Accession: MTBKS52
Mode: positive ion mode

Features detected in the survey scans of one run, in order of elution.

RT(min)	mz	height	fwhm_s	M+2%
6.63	176.991	4.1e0	4	-
6.63	112.512	4.0e0	4	-
6.64	567.321	1.0e1	6	-
6.64	110.526	4.1e0	4	-
6.65	124.961	5.1e0	4	-
6.66	141.966	6.7e1	6	-
6.66	110.022	2.4e1	3	-
6.66	1461.908	1.6e1	4	-
6.66	1123.339	5.1e0	3	-
6.67	186.965	5.3e1	10	-
6.68	1745.857	4.1e0	6	-
6.69	114.076	8.1e0	2	-
6.69	1142.917	3.0e0	4	-
6.70	130.971	8.2e1	47	-
6.70	171.013	3.0e0	5	-
6.71	142.958	9.0e0	6	-
6.71	131.934	4.1e0	5	-
6.71	112.521	6.1e0	4	-
6.74	151.959	6.1e0	4	-
6.75	112.515	5.1e0	4	-
6.75	113.023	4.8e0	7	-
6.76	258.881	1.2e1	4	-
6.77	112.014	2.9e1	7	-
6.78	128.953	6.9e1	5	-
6.78	110.017	1.9e1	5	-
6.78	267.167	8.1e0	4	-
6.80	126.959	1.3e1	6	-
6.80	1285.342	3.0e0	4	-
6.81	241.895	1.4e1	4	-
6.82	115.973	1.9e1	8	-
6.82	114.076	9.1e0	4	-
6.82	102.508	6.5e0	8	-
6.84	112.958	1.8e1	11	-
6.85	156.974	1.1e1	3	-
6.85	102.020	1.0e1	7	-
6.85	112.518	6.6e0	8	-
6.87	154.004	4.1e0	5	-
6.87	139.021	9.1e0	3	-
6.88	141.962	5.7e1	9	-
6.89	100.511	2.1e1	4	-
6.90	112.013	3.7e1	7	-
6.90	111.518	9.1e0	5	-
6.90	127.041	6.1e0	5	-
6.92	138.979	8.4e0	5	-
6.93	114.969	1.5e1	9	-
6.94	159.975	1.9e1	5	-
6.94	158.005	8.1e0	4	-
6.95	155.001	1.4e1	5	-
6.96	128.955	6.8e1	14	-
6.96	100.506	1.9e1	4	-
6.97	142.981	8.1e0	4	-
6.98	110.020	2.4e1	6	-
6.98	126.973	1.0e1	7	-
6.98	102.092	1.0e1	3	-
6.98	102.028	9.1e0	3	-
7.00	112.018	4.7e1	10	-
7.01	112.522	6.1e0	4	-
7.02	182.983	2.3e1	12	-
7.03	114.079	1.0e1	2	-
7.03	113.015	7.9e0	6	-
7.04	112.965	1.7e1	4	-
7.04	110.516	5.1e0	3	-
7.07	141.966	6.7e1	17	-
7.07	139.999	1.9e1	5	-
7.07	111.520	1.5e1	12	-
7.07	158.014	1.2e1	7	-
7.07	102.515	9.7e0	4	-
7.08	186.965	6.1e1	9	-
7.08	112.955	1.2e1	5	-
7.08	145.929	8.1e0	5	-
7.09	141.959	4.7e1	5	-
7.12	528.158	5.8e1	6	-
7.13	1461.832	3.0e1	4	-
7.13	135.123	1.6e1	6	-
7.15	110.023	2.1e1	7	-
7.15	384.162	2.5e1	5	-
7.15	169.991	2.3e1	6	-
7.15	366.157	1.0e1	7	-
7.15	295.065	8.1e0	4	-
7.15	1091.535	7.9e0	6	-
7.16	257.194	3.9e1	6	-
7.17	133.108	2.5e1	4	-
7.17	374.289	2.2e1	4	-
7.17	112.521	7.6e0	7	-
7.18	149.136	6.4e1	3	-
7.18	307.098	4.8e1	5	-
7.18	714.393	3.2e1	3	-
7.18	235.170	2.6e1	5	-
7.18	142.959	5.1e0	3	-
7.19	167.164	1.2e1	2	-
7.20	498.149	1.6e1	4	-
7.20	141.017	4.1e0	4	-
7.21	110.023	2.9e1	4	-
7.21	143.962	1.7e1	4	-
7.21	169.982	1.6e1	7	-
7.22	112.960	1.9e1	5	-
7.22	139.018	1.2e1	3	-
7.24	114.082	7.8e0	5	-
7.25	130.969	7.9e1	9	-
7.25	241.884	1.6e1	4	-
7.26	153.974	6.1e0	6	-
7.26	130.015	6.1e0	4	-
7.27	128.957	7.2e1	23	-
7.29	165.985	1.1e1	4	-
7.30	301.905	5.1e0	4	-
7.31	129.057	4.1e0	7	-
7.31	137.989	1.3e1	5	-
7.32	130.972	8.0e1	30	-
7.32	171.155	7.1e0	4	-
7.33	113.966	8.7e1	22	-
7.33	102.091	9.0e0	4	-
7.33	100.019	5.1e0	6	-
7.34	112.015	4.9e1	4	-
7.34	155.003	1.5e1	3	-
7.35	100.510	2.8e1	16	-
7.36	143.977	1.5e1	5	-
7.37	112.966	2.2e1	3	-
7.37	111.521	1.3e1	5	-
7.37	1464.236	6.1e0	3	-
7.39	117.939	1.2e1	12	-
7.40	139.999	1.5e1	4	-
7.41	303.886	1.0e1	6	-
7.42	199.995	9.0e0	6	-
7.42	1461.224	7.1e0	4	-
7.44	112.956	1.1e1	4	-
7.44	102.037	3.0e0	6	-
7.46	130.973	7.2e1	16	-
7.46	156.987	1.4e1	3	-
7.47	114.970	1.7e1	4	-
7.48	143.962	1.7e1	11	-
7.48	142.976	1.1e1	4	-
7.48	241.896	2.2e1	4	-
7.48	142.983	1.4e1	5	-
7.48	111.527	1.4e1	4	-
7.48	113.016	1.1e1	7	-
7.49	251.126	1.6e1	7	-
7.51	201.013	8.1e0	7	-
7.51	117.940	5.1e0	4	-
7.52	147.123	5.3e1	7	-
7.52	115.965	2.5e1	6	-
7.52	114.072	1.0e1	3	-
7.53	149.042	5.1e0	6	-
7.54	211.144	1.4e1	4	-
7.54	111.522	1.2e1	4	-
7.55	613.312	2.6e1	4	-
7.55	171.107	2.4e1	7	-
7.55	112.960	2.1e1	5	-
7.56	107.087	1.2e1	7	-
7.56	159.986	1.1e1	4	-
7.57	241.884	8.1e0	4	-
7.57	143.956	6.1e0	4	-
7.58	718.442	2.7e1	3	-
7.59	385.175	8.9e1	5	-
7.59	112.018	4.3e1	14	-
7.59	507.370	2.3e1	5	-
7.59	145.937	1.3e1	5	-
7.60	387.177	6.7e1	5	-
7.61	266.067	1.0e2	3	-
7.61	362.296	5.7e1	5	-
7.61	135.121	3.1e1	6	-
7.61	117.958	1.6e1	6	-
7.61	176.090	7.1e0	3	-
7.61	140.018	6.2e0	5	-
7.62	366.163	9.1e1	4	-
7.62	278.227	4.4e1	4	-
7.62	165.138	2.1e1	4	-
7.62	102.513	4.8e0	5	-
7.63	112.513	9.1e0	7	-
7.64	133.104	2.4e1	4	-
7.65	144.990	6.8e0	5	-
7.67	110.015	2.3e1	6	-
7.67	100.507	1.6e1	6	-
7.67	139.017	1.2e1	4	-
7.68	119.092	1.7e1	7	-
7.68	159.975	1.5e1	5	-
7.70	197.160	4.6e1	5	-
7.70	482.241	5.3e1	6	-
7.72	269.087	5.7e1	6	-
7.72	139.992	2.5e1	5	-
7.72	137.134	1.9e1	4	-
7.72	112.954	6.1e0	3	-
7.72	102.093	6.1e0	4	-
7.72	125.990	4.1e0	4	-
7.73	147.939	4.1e0	6	-
7.75	141.964	6.5e1	10	-
7.75	182.980	1.7e1	4	-
7.75	156.995	1.1e1	3	-
7.77	145.935	1.4e1	4	-
7.78	112.020	5.8e1	9	-
7.78	154.999	2.5e1	6	-
7.81	115.970	3.0e1	10	-
7.81	131.969	7.0e0	3	-
7.83	113.968	8.3e1	38	-
7.83	149.958	1.3e1	7	-
7.84	130.971	8.2e1	14	-
7.84	163.118	4.1e0	3	-
7.85	112.959	1.6e1	7	-
7.85	184.989	1.4e1	5	-
7.87	100.509	2.1e1	3	-
7.88	111.984	3.2e1	12	-
